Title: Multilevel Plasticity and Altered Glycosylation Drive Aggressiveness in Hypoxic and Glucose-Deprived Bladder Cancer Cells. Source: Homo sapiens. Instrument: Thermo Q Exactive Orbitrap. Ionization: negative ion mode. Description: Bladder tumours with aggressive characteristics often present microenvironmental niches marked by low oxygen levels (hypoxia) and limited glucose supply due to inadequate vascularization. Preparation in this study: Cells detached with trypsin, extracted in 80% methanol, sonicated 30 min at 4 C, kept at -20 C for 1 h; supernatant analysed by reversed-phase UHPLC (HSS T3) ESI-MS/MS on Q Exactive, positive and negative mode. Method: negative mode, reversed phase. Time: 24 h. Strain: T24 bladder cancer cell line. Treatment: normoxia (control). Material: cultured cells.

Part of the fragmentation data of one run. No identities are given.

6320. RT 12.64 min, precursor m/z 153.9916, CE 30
{"ions": [[66.0085,3],[85.0033,45],[87.9994,100],[96.9593,8],[127.0256,74],[153.9916,85]]}

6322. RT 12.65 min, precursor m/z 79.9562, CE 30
{"ions": [[79.9563,100]]}

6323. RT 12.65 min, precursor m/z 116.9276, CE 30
{"ions": [[66.0086,21],[90.0087,4],[99.9249,25],[100.9251,3],[116.9277,100]]}

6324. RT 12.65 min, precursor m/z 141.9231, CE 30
{"ions": [[99.9249,100],[100.9251,7],[109.9331,12],[141.9232,6]]}

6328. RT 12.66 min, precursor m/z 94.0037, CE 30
{"ions": [[65.9973,13],[66.0085,26],[79.9563,35],[94.0036,100]]}

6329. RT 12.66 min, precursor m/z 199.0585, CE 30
{"ions": [[61.9872,100],[164.9255,3]]}

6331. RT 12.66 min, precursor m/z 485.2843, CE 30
{"ions": [[164.9296,9],[172.8413,6],[254.0885,6],[287.2413,7],[298.1003,7],[399.2961,7],[431.9593,6],[478.5491,9],[478.7584,6],[485.2853,100]]}

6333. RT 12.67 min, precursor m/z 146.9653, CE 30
{"ions": [[57.9745,4],[61.9872,100]]}

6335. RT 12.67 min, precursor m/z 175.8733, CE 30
{"ions": [[79.9563,3],[95.9158,100]]}

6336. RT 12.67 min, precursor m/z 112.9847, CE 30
{"ions": [[68.9946,100],[79.9564,2],[95.9513,10],[112.9850,3]]}

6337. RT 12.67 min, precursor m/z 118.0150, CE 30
{"ions": [[66.0086,100],[100.9251,6],[118.0153,63]]}

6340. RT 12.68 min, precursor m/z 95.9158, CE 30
{"ions": [[79.9563,4],[95.9157,100]]}

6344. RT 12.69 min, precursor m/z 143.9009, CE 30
{"ions": [[79.9562,100],[80.9641,4],[80.9947,2],[143.9007,3]]}

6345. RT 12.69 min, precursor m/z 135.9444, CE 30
{"ions": [[65.0133,5],[66.0087,4],[80.9640,3],[93.0195,4],[109.9412,100],[135.9445,32]]}

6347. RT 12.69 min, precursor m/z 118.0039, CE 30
{"ions": [[66.0086,100],[100.9250,6],[118.0042,13]]}

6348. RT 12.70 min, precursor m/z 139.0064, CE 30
{"ions": [[79.9561,5],[94.9799,8],[96.9591,100],[97.9304,9],[113.9340,10],[139.0064,29]]}

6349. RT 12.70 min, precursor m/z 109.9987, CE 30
{"ions": [[65.9974,3],[66.0084,3],[99.9248,5],[109.9988,100]]}

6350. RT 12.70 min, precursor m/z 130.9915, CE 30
{"ions": [[61.9872,100]]}

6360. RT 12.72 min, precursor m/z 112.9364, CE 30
{"ions": [[68.9946,100],[79.9563,3],[95.9513,12],[112.9363,4]]}

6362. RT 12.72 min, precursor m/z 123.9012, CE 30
{"ions": [[57.9745,4],[65.9973,7],[70.9104,4],[79.9562,10],[94.9797,8],[96.0193,35],[96.9591,26],[123.9013,100]]}

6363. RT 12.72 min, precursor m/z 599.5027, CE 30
{"ions": [[61.9872,100],[164.9250,4],[164.9368,3],[164.9836,3],[431.9998,4]]}

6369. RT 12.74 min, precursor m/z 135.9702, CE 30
{"ions": [[65.0133,3],[66.0086,4],[80.9640,4],[87.9993,3],[93.0196,3],[109.9411,100],[135.9703,17]]}

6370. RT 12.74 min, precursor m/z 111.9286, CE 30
{"ions": [[63.9613,15],[68.9946,100],[79.9562,55],[95.9512,12],[111.9286,14]]}

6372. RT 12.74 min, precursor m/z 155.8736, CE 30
{"ions": [[57.9745,100],[66.0085,5],[77.0054,27],[79.9565,4],[80.9642,34],[85.0033,32],[93.0007,8],[108.9898,8],[113.9257,5],[155.8739,75]]}

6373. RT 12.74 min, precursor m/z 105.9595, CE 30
{"ions": [[65.0133,10],[74.8866,2],[105.9595,100]]}

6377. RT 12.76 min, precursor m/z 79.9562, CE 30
{"ions": [[79.9562,100]]}

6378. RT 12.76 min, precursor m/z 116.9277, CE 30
{"ions": [[66.0086,18],[90.0087,4],[99.9249,28],[100.9252,2],[116.9277,100]]}

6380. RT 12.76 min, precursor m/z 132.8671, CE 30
{"ions": [[65.9971,4],[68.9946,63],[90.0085,7],[95.9034,3],[96.1067,2],[106.0040,5],[112.9845,21],[115.0037,4],[115.9201,33],[132.8672,100]]}

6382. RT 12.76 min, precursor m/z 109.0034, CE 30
{"ions": [[51.8286,44],[81.6066,51],[81.9923,81],[87.3615,58],[109.0034,100]]}

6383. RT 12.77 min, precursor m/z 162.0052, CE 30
{"ions": [[61.9872,8],[66.0086,33],[115.9199,100],[116.9202,8],[118.0151,47],[118.9916,4],[125.8992,4]]}

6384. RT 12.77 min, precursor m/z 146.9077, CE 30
{"ions": [[57.9745,5],[61.9872,100],[146.9082,2]]}

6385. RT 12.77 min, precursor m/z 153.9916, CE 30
{"ions": [[63.9773,4],[66.0086,10],[85.0032,56],[87.9994,100],[96.9591,8],[103.9948,6],[104.0898,4],[127.0253,76],[153.9915,93]]}

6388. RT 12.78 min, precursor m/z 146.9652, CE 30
{"ions": [[57.9745,4],[61.9872,100]]}

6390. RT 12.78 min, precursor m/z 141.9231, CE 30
{"ions": [[99.9249,100],[100.9250,7],[109.9330,11],[141.9232,7]]}

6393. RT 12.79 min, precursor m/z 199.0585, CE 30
{"ions": [[61.9872,100],[117.9241,2],[118.0034,3],[120.9247,2],[146.8737,3],[164.9263,4],[178.0175,2]]}

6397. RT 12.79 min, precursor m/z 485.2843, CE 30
{"ions": [[79.9560,13],[83.9743,4],[143.9005,7],[164.9069,6],[164.9308,10],[164.9806,7],[309.9308,6],[478.4462,9],[485.2848,100]]}

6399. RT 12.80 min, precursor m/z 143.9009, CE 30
{"ions": [[79.9562,100],[80.9640,3],[143.9011,3]]}

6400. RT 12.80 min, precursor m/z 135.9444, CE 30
{"ions": [[65.0134,4],[66.0084,3],[80.9639,3],[93.0193,4],[109.9411,100],[135.9444,34]]}

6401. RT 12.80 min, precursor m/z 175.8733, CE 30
{"ions": [[79.9562,4],[95.9158,100]]}

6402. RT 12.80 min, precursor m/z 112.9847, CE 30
{"ions": [[68.9946,100],[95.9512,13],[112.9845,3]]}

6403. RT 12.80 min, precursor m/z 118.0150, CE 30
{"ions": [[66.0086,100],[100.9249,5],[118.0151,72]]}

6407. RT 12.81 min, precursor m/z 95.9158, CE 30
{"ions": [[58.9496,1],[79.9562,4],[82.9964,1],[95.9157,100]]}

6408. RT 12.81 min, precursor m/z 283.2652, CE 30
{"ions": [[73.8800,3],[107.9934,3],[128.0163,4],[164.1125,4],[164.9332,8],[214.2229,4],[269.3161,5],[283.2654,100]]}

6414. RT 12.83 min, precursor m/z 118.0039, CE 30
{"ions": [[66.0086,100],[100.9249,5],[118.0041,14]]}

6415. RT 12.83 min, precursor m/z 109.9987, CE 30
{"ions": [[65.9975,2],[66.0085,3],[109.9987,100]]}

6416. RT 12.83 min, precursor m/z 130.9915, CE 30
{"ions": [[61.9871,100],[115.9202,2]]}

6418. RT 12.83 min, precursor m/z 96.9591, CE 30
{"ions": [[51.9449,1],[64.0219,1],[79.9562,6],[96.9591,100]]}

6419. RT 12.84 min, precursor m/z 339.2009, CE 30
{"ions": [[61.9872,8],[86.8919,7],[164.9296,14],[183.0132,14],[201.8879,8],[216.2582,8],[339.2013,100]]}

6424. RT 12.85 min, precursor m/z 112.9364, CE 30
{"ions": [[68.9946,100],[79.9562,3],[95.9513,14],[112.9363,4]]}

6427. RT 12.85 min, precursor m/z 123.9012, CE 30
{"ions": [[65.9975,9],[79.9563,7],[83.0916,5],[94.9799,13],[96.0193,40],[96.9591,29],[115.0640,5],[123.9014,100]]}

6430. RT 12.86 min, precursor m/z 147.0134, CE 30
{"ions": [[57.9745,3],[61.9871,100]]}

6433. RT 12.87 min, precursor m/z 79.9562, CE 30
{"ions": [[79.9562,100]]}

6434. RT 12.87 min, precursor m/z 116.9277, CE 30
{"ions": [[66.0086,15],[90.0087,3],[99.9249,25],[100.9251,3],[116.9277,100]]}

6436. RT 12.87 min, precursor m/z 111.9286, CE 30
{"ions": [[63.9613,21],[68.9946,100],[79.9563,64],[95.9513,15],[111.9286,20]]}

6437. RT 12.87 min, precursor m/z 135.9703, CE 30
{"ions": [[65.0133,4],[66.0086,3],[80.9641,2],[93.0196,4],[109.9412,100],[135.9704,16]]}

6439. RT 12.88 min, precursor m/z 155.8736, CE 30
{"ions": [[57.9745,100],[66.0086,15],[77.0055,27],[79.9563,6],[80.9640,46],[85.0033,32],[96.9592,4],[108.9897,14],[113.9257,5],[155.8737,77]]}

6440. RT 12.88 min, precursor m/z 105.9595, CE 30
{"ions": [[51.2514,2],[65.0133,5],[73.1122,2],[92.6293,3],[105.9595,100]]}

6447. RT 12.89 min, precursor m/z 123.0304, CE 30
{"ions": [[58.8940,4],[79.9562,11],[94.9800,8],[96.0194,100]]}

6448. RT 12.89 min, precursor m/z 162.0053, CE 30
{"ions": [[61.9872,9],[66.0086,33],[115.9199,100],[116.9202,6],[118.0151,50],[118.9917,4]]}

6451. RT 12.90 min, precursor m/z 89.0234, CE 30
{"ions": [[55.6860,6],[58.8691,7],[66.2030,6],[83.8778,7],[89.0234,100]]}
